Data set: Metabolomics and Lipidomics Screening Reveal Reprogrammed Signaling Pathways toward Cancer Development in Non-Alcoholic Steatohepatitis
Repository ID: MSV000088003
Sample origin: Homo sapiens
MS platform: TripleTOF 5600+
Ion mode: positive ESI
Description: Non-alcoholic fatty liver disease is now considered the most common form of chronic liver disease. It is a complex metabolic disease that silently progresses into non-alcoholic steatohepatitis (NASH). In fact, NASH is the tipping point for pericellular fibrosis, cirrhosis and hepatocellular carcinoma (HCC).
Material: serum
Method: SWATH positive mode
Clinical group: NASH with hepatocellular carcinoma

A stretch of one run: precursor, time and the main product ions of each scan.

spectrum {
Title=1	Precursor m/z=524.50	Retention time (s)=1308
509.380: 100
281.248: 69
505.329: 55
501.392: 37
507.356: 37
503.316: 36
519.403: 35
503.405: 34
317.268: 34
510.384: 33
521.420: 33
517.387: 29
299.258: 27
339.251: 27
513.354: 26
515.367: 25
506.332: 23
263.236: 21
485.395: 18
282.252: 18
281.051: 17
475.383: 16
504.412: 16
508.353: 16
520.405: 16
502.400: 15
514.354: 15
487.402: 14
522.420: 14
511.387: 13
467.384: 13
504.320: 13
245.225: 13
493.389: 12
279.232: 12
518.392: 12
}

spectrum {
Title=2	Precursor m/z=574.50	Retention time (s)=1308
551.376: 100
552.382: 46
559.474: 44
279.235: 38
557.370: 35
563.271: 35
561.413: 33
553.380: 31
550.632: 31
561.489: 24
560.480: 22
563.423: 21
558.377: 18
559.388: 17
555.354: 15
557.459: 14
560.387: 13
554.381: 13
519.409: 13
539.435: 12
521.426: 12
562.420: 12
564.277: 11
565.445: 11
551.636: 11
562.493: 11
543.476: 10
571.437: 9
537.423: 9
501.404: 9
541.466: 9
547.438: 8
280.239: 8
}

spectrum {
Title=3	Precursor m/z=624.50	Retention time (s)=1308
615.444: 100
617.461: 88
619.473: 74
605.428: 61
616.455: 57
621.417: 56
613.435: 50
610.189: 48
611.398: 47
618.460: 44
620.449: 44
603.532: 43
279.233: 39
601.391: 36
601.478: 35
607.438: 35
355.073: 35
600.462: 34
614.425: 34
603.413: 33
611.184: 31
609.456: 28
606.433: 27
281.248: 26
604.421: 26
602.468: 26
593.476: 23
622.427: 23
575.469: 22
573.451: 22
612.182: 21
297.242: 21
589.442: 20
591.471: 20
547.464: 17
}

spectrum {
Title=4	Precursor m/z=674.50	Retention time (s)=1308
184.074: 100
651.460: 83
663.448: 39
652.463: 38
353.269: 33
659.378: 27
665.445: 23
653.457: 22
664.449: 21
657.392: 19
655.420: 18
661.417: 17
650.447: 16
661.525: 16
669.394: 16
660.399: 14
667.432: 13
654.451: 12
671.418: 11
369.239: 11
331.286: 11
656.432: 9
653.394: 9
607.397: 8
354.270: 8
662.429: 8
668.435: 7
662.531: 7
666.460: 7
672.433: 7
357.158: 7
}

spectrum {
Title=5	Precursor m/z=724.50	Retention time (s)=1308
701.563: 100
184.073: 85
702.567: 57
707.511: 23
703.569: 21
680.442: 12
708.507: 11
185.076: 9
701.410: 8
709.494: 8
706.505: 8
681.447: 7
704.570: 6
713.500: 5
715.519: 5
705.477: 5
711.402: 5
721.527: 5
716.555: 4
540.475: 4
664.461: 4
714.492: 4
720.555: 4
722.483: 4
719.578: 4
}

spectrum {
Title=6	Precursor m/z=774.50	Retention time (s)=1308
760.577: 100
184.072: 73
757.528: 58
761.579: 49
759.233: 48
758.557: 46
770.509: 38
755.494: 37
759.572: 37
762.562: 35
765.505: 33
751.500: 32
768.507: 30
758.213: 29
766.482: 27
769.561: 26
767.348: 25
723.552: 25
753.373: 25
772.560: 23
756.512: 22
753.596: 21
771.529: 21
763.585: 21
753.518: 21
767.476: 20
761.212: 19
765.558: 19
759.368: 19
765.304: 18
739.550: 17
759.505: 17
}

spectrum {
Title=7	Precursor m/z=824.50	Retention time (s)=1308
814.564: 100
811.531: 98
815.556: 93
804.592: 92
812.565: 84
809.544: 80
184.074: 80
819.560: 78
810.521: 78
800.575: 74
802.587: 74
801.583: 73
803.601: 71
820.591: 70
806.556: 68
575.508: 68
817.578: 67
822.577: 55
814.633: 53
804.524: 45
816.604: 45
805.609: 44
821.602: 41
807.596: 39
818.572: 38
815.699: 37
813.601: 34
817.497: 34
812.621: 33
739.518: 33
813.453: 32
549.488: 31
803.495: 31
}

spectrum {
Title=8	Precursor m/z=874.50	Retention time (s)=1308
599.504: 100
603.537: 89
575.507: 63
859.534: 40
600.503: 37
857.525: 35
861.526: 34
604.535: 34
870.606: 32
627.533: 29
576.507: 27
860.544: 27
874.496: 26
601.514: 25
871.614: 23
864.589: 22
577.518: 21
862.637: 20
852.527: 20
605.552: 19
855.557: 18
856.565: 17
863.563: 16
869.565: 15
628.543: 15
854.539: 14
865.531: 14
862.526: 14
835.547: 13
866.551: 13
602.522: 12
853.566: 11
739.523: 10
836.554: 10
858.575: 10
853.513: 10
}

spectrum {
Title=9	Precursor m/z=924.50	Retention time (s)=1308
627.538: 100
901.523: 95
628.531: 60
914.637: 57
910.565: 55
909.562: 52
902.530: 47
911.467: 39
625.526: 35
903.521: 34
913.574: 32
887.560: 30
919.474: 30
924.506: 29
921.566: 28
905.513: 25
913.471: 25
911.571: 25
916.643: 19
298.992: 19
904.607: 19
885.561: 19
888.566: 19
629.538: 18
915.649: 18
905.658: 17
906.260: 17
907.544: 17
915.564: 16
919.603: 16
900.495: 15
914.459: 14
904.540: 14
922.503: 14
906.552: 13
915.470: 12
}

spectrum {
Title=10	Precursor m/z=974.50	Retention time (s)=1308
963.477: 100
955.628: 60
965.480: 54
957.627: 46
964.477: 43
965.602: 43
954.648: 39
972.544: 37
958.661: 36
953.714: 36
956.682: 35
950.631: 35
969.908: 34
951.600: 33
960.512: 33
967.647: 32
509.389: 32
967.137: 31
487.394: 31
961.554: 30
972.680: 28
972.599: 27
543.289: 25
961.644: 25
954.935: 24
547.334: 22
968.600: 22
479.312: 21
962.634: 20
964.671: 20
547.231: 20
527.306: 20
974.505: 19
}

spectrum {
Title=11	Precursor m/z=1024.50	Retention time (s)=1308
1022.735: 100
1003.684: 75
1002.983: 61
541.274: 58
559.398: 52
1009.640: 50
1002.663: 50
1010.572: 50
523.261: 49
1021.592: 49
1011.555: 49
1012.668: 47
1018.654: 47
1000.664: 47
1005.459: 43
1010.707: 42
1007.677: 42
1019.591: 40
1021.458: 40
1024.505: 40
1022.560: 38
1020.666: 38
1004.675: 38
1004.620: 38
1001.414: 36
1002.752: 36
739.516: 36
561.419: 35
551.377: 33
1019.639: 33
1017.181: 32
1006.633: 32
1015.390: 29
1011.648: 29
525.372: 29
517.333: 28
}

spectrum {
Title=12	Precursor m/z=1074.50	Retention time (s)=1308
1067.645: 100
1068.643: 78
1069.641: 32
1051.584: 26
1064.614: 22
739.520: 17
547.334: 17
1066.589: 16
1012.570: 15
1065.568: 15
1065.684: 14
1070.660: 14
1072.665: 12
1059.564: 12
1056.625: 12
1063.599: 12
1071.633: 11
1057.624: 11
1011.587: 11
1060.780: 10
1059.664: 10
1054.935: 10
1053.560: 10
1053.636: 9
1069.768: 9
1065.743: 9
1057.529: 9
1058.608: 9
1061.335: 9
1057.207: 9
1057.345: 9
1054.666: 9
}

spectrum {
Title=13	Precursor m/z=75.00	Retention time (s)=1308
59.050: 100
61.029: 16
53.003: 15
60.052: 13
69.045: 10
70.065: 8
53.039: 6
72.082: 5
51.024: 5
65.040: 4
55.055: 3
68.051: 3
}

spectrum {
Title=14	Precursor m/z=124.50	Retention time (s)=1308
59.050: 100
118.087: 59
73.066: 48
65.039: 45
58.066: 43
55.054: 42
122.096: 38
93.057: 36
121.029: 33
77.038: 30
108.080: 27
79.055: 24
114.092: 22
106.064: 20
91.055: 19
59.073: 16
72.081: 16
107.071: 15
121.093: 15
80.050: 15
103.056: 14
109.012: 13
67.051: 13
93.037: 12
105.073: 11
119.087: 11
78.035: 10
83.087: 10
51.024: 10
53.039: 10
60.052: 10
120.080: 9
67.993: 9
92.052: 8
56.049: 8
61.029: 8
}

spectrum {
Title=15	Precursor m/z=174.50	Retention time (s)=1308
158.153: 100
149.022: 47
73.064: 18
170.097: 15
102.090: 15
135.107: 15
163.135: 14
93.064: 13
59.048: 13
135.042: 12
55.054: 12
130.061: 11
91.053: 11
152.143: 11
162.119: 11
57.068: 11
105.069: 11
121.028: 11
79.054: 11
163.038: 11
107.082: 10
158.094: 10
159.155: 9
121.098: 9
150.028: 9
172.106: 9
133.080: 9
69.068: 8
77.037: 8
131.082: 8
145.078: 8
81.067: 7
109.102: 7
65.038: 7
156.081: 7
67.053: 7
}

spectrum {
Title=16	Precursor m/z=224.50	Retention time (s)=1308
205.158: 100
149.022: 65
220.182: 31
163.147: 23
159.064: 20
206.160: 19
129.067: 19
79.053: 19
121.100: 18
81.069: 18
145.099: 18
119.085: 17
207.175: 16
91.052: 15
133.099: 15
219.175: 15
67.054: 14
135.115: 14
93.069: 13
105.069: 11
107.083: 11
149.098: 11
207.031: 10
147.115: 10
158.026: 10
173.123: 10
69.069: 10
217.105: 10
147.076: 9
117.070: 9
203.143: 9
121.028: 9
131.082: 9
193.150: 9
208.167: 8
217.182: 8
}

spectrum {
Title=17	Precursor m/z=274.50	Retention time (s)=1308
149.025: 100
150.027: 13
263.240: 9
95.087: 7
81.070: 7
245.227: 6
256.297: 6
270.283: 6
205.085: 6
57.070: 5
67.054: 4
121.029: 4
69.070: 4
109.102: 4
83.086: 3
135.118: 3
133.102: 3
119.087: 3
123.118: 3
}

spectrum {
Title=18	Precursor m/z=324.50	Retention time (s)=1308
313.276: 100
314.280: 46
239.238: 43
240.242: 11
257.251: 11
57.070: 11
71.086: 11
95.086: 9
312.363: 9
315.281: 7
85.102: 7
109.102: 7
123.118: 6
83.086: 5
81.070: 5
221.226: 4
137.134: 4
97.102: 3
69.071: 3
}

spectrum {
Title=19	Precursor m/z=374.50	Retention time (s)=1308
353.268: 100
354.273: 36
369.241: 28
149.023: 19
355.076: 8
357.161: 8
315.284: 6
363.308: 6
355.270: 6
361.312: 6
371.248: 6
368.319: 5
356.244: 4
195.122: 4
338.344: 4
129.054: 3
370.240: 3
370.327: 3
358.178: 3
356.077: 3
368.392: 3
}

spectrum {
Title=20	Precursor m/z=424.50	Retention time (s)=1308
387.325: 100
403.350: 91
405.346: 76
421.343: 66
417.360: 61
401.344: 60
411.328: 57
389.341: 52
385.313: 52
413.342: 51
407.321: 48
199.169: 45
415.339: 42
133.096: 37
419.343: 36
161.128: 34
149.022: 30
388.333: 30
375.319: 30
319.264: 29
361.311: 29
391.333: 27
395.336: 25
163.149: 25
406.345: 25
377.340: 24
397.322: 23
363.325: 22
404.346: 21
415.285: 21
129.019: 21
422.342: 21
263.231: 20
185.121: 20
185.083: 19
81.071: 19
}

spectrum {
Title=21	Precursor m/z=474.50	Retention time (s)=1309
463.343: 100
431.354: 86
417.373: 79
281.250: 75
449.363: 71
465.359: 54
395.353: 50
467.372: 47
419.353: 47
263.238: 45
435.380: 43
461.333: 41
464.350: 40
413.342: 40
447.350: 40
403.360: 38
450.367: 37
429.342: 37
441.359: 36
401.342: 34
455.358: 32
432.357: 32
405.370: 32
418.377: 32
433.365: 30
459.380: 29
279.233: 28
389.341: 27
377.342: 27
415.356: 26
453.355: 26
457.362: 25
319.263: 25
411.330: 25
299.256: 24
443.363: 24
}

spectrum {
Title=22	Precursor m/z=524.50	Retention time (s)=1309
509.384: 100
281.251: 99
505.333: 58
503.412: 45
507.358: 45
519.404: 40
501.396: 40
317.272: 38
339.255: 34
510.387: 34
299.261: 34
521.424: 31
517.391: 30
513.361: 30
503.318: 26
263.241: 26
515.374: 24
485.395: 21
282.254: 21
511.390: 20
475.384: 19
506.339: 19
487.405: 19
504.322: 19
520.409: 18
504.417: 18
508.370: 17
502.403: 16
281.054: 16
467.385: 15
279.235: 14
469.389: 13
465.378: 13
245.228: 13
522.422: 13
483.387: 13
}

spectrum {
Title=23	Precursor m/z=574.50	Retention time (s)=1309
551.373: 100
559.473: 49
552.380: 47
279.235: 43
561.415: 41
557.368: 40
550.632: 32
563.268: 32
553.385: 29
559.388: 26
561.483: 25
560.475: 25
563.427: 22
558.371: 18
521.422: 18
555.350: 17
564.277: 15
565.449: 14
562.491: 14
557.448: 14
519.412: 14
554.390: 13
551.630: 13
562.420: 13
564.418: 12
280.236: 11
541.460: 10
539.435: 10
570.443: 10
569.413: 9
571.334: 8
543.474: 8
}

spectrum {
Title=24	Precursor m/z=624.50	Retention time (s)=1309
615.447: 100
617.458: 84
619.467: 83
605.429: 59
621.409: 58
613.426: 50
620.458: 50
603.408: 48
279.234: 46
607.441: 46
618.463: 44
610.182: 43
616.450: 43
609.454: 41
603.520: 36
601.479: 36
355.072: 34
614.449: 33
281.247: 31
601.385: 31
604.414: 30
611.188: 29
608.444: 28
606.443: 27
622.412: 23
591.459: 23
611.413: 22
612.175: 21
575.464: 21
589.443: 20
602.487: 19
297.242: 19
573.449: 18
602.391: 18
600.488: 17
604.530: 15
}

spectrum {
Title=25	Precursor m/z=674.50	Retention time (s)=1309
184.074: 100
651.459: 92
663.438: 42
652.464: 39
353.267: 35
653.464: 33
664.449: 26
657.420: 24
655.416: 23
661.421: 22
661.521: 20
650.443: 18
659.393: 16
665.438: 16
671.410: 15
660.412: 13
654.455: 12
662.509: 12
669.404: 11
658.404: 9
354.270: 9
369.240: 8
413.308: 7
667.396: 7
313.273: 7
331.286: 7
666.443: 7
662.416: 7
670.403: 7
357.162: 6
341.189: 6
}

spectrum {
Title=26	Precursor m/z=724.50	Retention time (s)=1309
701.559: 100
184.073: 84
702.563: 61
707.508: 28
703.563: 20
680.442: 18
708.507: 17
716.556: 11
709.500: 10
185.076: 9
706.509: 9
713.488: 9
681.445: 8
719.567: 8
721.487: 6
711.492: 6
701.406: 6
664.467: 6
705.505: 6
714.474: 6
704.564: 5
682.455: 5
715.482: 5
717.561: 5
540.478: 4
710.486: 3
702.417: 3
720.570: 3
717.473: 3
711.391: 3
}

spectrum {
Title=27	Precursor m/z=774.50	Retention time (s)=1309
760.581: 100
758.542: 69
184.074: 54
753.529: 51
761.590: 48
752.584: 45
770.526: 44
765.523: 43
757.543: 42
763.543: 34
768.498: 33
759.228: 30
767.497: 28
762.570: 27
771.544: 26
755.535: 25
769.473: 24
766.540: 24
751.400: 23
758.222: 22
761.484: 22
759.546: 22
760.223: 21
764.545: 20
754.539: 20
772.571: 19
761.226: 18
772.512: 18
759.609: 18
741.553: 17
754.616: 17
750.561: 17
}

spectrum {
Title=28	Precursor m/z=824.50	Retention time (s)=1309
803.600: 100
814.564: 95
804.611: 90
815.566: 90
575.500: 84
802.586: 78
184.072: 77
811.506: 71
812.609: 62
809.534: 61
818.606: 60
800.580: 58
813.615: 56
806.579: 50
815.693: 47
805.536: 38
819.543: 38
801.547: 36
801.600: 36
822.529: 35
813.428: 35
566.529: 33
810.595: 32
820.535: 31
810.509: 31
821.509: 29
739.511: 29
576.502: 29
816.709: 29
817.589: 29
812.522: 28
777.551: 27
807.531: 27
}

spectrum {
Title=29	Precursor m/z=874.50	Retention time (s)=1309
599.503: 100
603.539: 82
600.506: 58
575.506: 49
627.533: 43
859.538: 42
861.530: 40
857.525: 35
858.571: 33
853.530: 31
870.610: 30
874.490: 30
855.549: 30
869.570: 29
604.538: 29
871.579: 28
863.566: 28
865.567: 27
601.516: 24
867.493: 23
860.551: 21
628.529: 20
852.546: 19
739.513: 18
872.516: 18
576.517: 18
853.604: 18
854.531: 18
851.521: 18
864.570: 16
857.592: 15
577.512: 14
298.994: 13
856.553: 13
862.521: 13
866.584: 12
}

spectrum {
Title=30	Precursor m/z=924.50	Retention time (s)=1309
627.536: 100
901.518: 99
909.537: 78
914.612: 71
902.540: 68
903.518: 57
628.536: 53
911.448: 39
924.503: 39
910.589: 38
905.579: 31
625.505: 30
919.467: 30
913.451: 29
907.535: 29
907.251: 27
911.621: 25
912.462: 24
922.486: 23
913.564: 23
906.241: 23
917.578: 22
914.476: 22
885.538: 21
921.463: 20
913.640: 20
739.522: 20
906.538: 19
629.541: 19
904.667: 19
920.435: 18
908.753: 18
908.517: 18
904.550: 18
903.425: 18
920.477: 18
}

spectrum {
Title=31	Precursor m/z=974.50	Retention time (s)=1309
963.482: 100
955.617: 69
954.630: 60
961.443: 44
964.464: 41
956.618: 39
966.501: 32
965.481: 30
958.671: 26
957.623: 25
951.627: 24
964.536: 24
954.563: 24
970.728: 23
960.938: 23
957.523: 23
958.470: 23
951.467: 23
523.259: 22
967.670: 21
962.454: 21
953.561: 21
509.377: 20
525.312: 19
527.342: 17
920.449: 17
960.588: 16
964.689: 15
960.651: 15
505.327: 15
959.125: 15
951.566: 15
950.620: 15
}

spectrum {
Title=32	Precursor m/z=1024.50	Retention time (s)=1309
1022.767: 100
1013.708: 76
1020.595: 63
1011.563: 58
1021.518: 50
739.529: 47
1015.659: 45
1022.568: 40
1019.578: 40
1007.637: 40
1011.748: 36
1012.641: 33
1019.452: 33
1005.700: 33
1001.691: 33
509.388: 33
535.397: 32
1013.528: 31
1020.500: 30
1010.640: 30
1018.785: 30
1007.197: 30
557.365: 28
491.363: 28
595.309: 27
1021.661: 27
}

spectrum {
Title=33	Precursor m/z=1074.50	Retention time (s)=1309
1068.646: 100
1067.659: 77
1060.635: 26
1069.563: 25
1069.659: 23
1063.621: 20
1072.451: 20
1065.588: 19
1071.691: 18
1064.631: 17
589.337: 14
1072.717: 14
1011.603: 14
1066.646: 13
1061.512: 13
739.512: 12
1054.662: 12
1050.674: 12
1051.669: 11
1065.688: 11
1055.732: 11
1055.649: 10
635.389: 10
563.317: 10
607.262: 10
1062.511: 9
1057.772: 9
1067.328: 9
1070.681: 9
1057.641: 9
551.374: 8
}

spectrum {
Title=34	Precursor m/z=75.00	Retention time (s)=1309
59.050: 100
53.002: 19
69.045: 15
60.050: 9
53.038: 9
70.064: 9
58.067: 6
61.028: 5
67.051: 5
65.038: 5
58.874: 4
55.054: 4
}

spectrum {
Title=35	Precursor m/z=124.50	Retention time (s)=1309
118.085: 100
59.049: 97
73.063: 48
65.038: 45
77.038: 28
121.028: 27
58.066: 27
55.054: 22
109.009: 22
91.054: 21
122.093: 21
72.081: 20
59.072: 19
93.057: 19
121.091: 18
119.086: 18
117.073: 18
79.054: 17
108.080: 16
120.079: 15
107.071: 14
106.064: 13
111.082: 13
92.051: 13
70.064: 12
103.054: 10
109.089: 10
81.069: 10
60.048: 9
80.049: 9
62.930: 9
114.089: 8
116.070: 8
67.055: 8
100.073: 7
78.035: 7
}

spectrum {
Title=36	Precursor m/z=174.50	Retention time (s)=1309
158.153: 100
149.022: 38
158.096: 16
170.094: 13
153.127: 13
107.084: 12
91.054: 12
135.100: 11
159.094: 11
93.065: 11
79.055: 11
73.064: 10
59.049: 10
159.156: 10
156.081: 10
121.029: 10
152.143: 9
133.067: 9
143.076: 9
135.043: 9
105.072: 8
172.155: 8
151.110: 8
172.103: 8
65.039: 8
161.091: 8
57.070: 8
163.124: 8
117.063: 8
121.099: 8
55.054: 7
131.089: 7
171.146: 7
118.069: 7
125.095: 7
102.092: 7
}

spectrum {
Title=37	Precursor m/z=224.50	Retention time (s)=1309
205.160: 100
149.025: 83
220.180: 56
159.067: 20
163.147: 19
119.085: 19
93.071: 19
217.110: 18
145.101: 18
177.127: 17
67.054: 17
133.101: 17
57.070: 17
206.163: 16
69.070: 16
121.099: 15
129.071: 15
55.055: 14
81.070: 14
135.116: 14
207.170: 13
91.054: 12
221.188: 12
149.100: 12
219.171: 11
204.147: 11
105.072: 11
177.052: 11
195.132: 11
173.083: 11
135.079: 11
141.002: 11
175.149: 11
107.086: 10
185.150: 10
95.086: 10
}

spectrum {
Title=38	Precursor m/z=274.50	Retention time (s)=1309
149.023: 100
150.026: 10
263.238: 6
270.281: 6
205.086: 6
95.085: 5
81.069: 4
245.228: 4
57.069: 4
67.054: 4
256.303: 3
}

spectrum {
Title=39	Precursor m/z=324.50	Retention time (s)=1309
313.274: 100
314.279: 52
239.237: 47
312.362: 16
57.069: 15
257.248: 14
240.241: 12
71.084: 12
95.084: 12
85.100: 8
81.069: 7
109.100: 7
123.117: 7
315.280: 7
83.085: 5
221.227: 5
137.132: 4
67.053: 4
97.100: 4
69.068: 4
281.249: 4
}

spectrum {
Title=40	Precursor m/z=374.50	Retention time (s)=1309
353.268: 100
354.275: 33
369.242: 26
149.025: 21
357.160: 11
355.270: 7
363.313: 6
167.033: 6
361.299: 6
359.311: 5
370.247: 5
371.239: 5
333.282: 5
355.074: 5
129.055: 5
133.095: 5
241.183: 5
354.330: 5
368.320: 5
338.338: 4
360.359: 4
363.186: 4
370.339: 4
335.300: 4
358.171: 4
368.400: 3
355.328: 3
365.158: 3
356.235: 3
345.277: 3
339.346: 3
315.273: 3
}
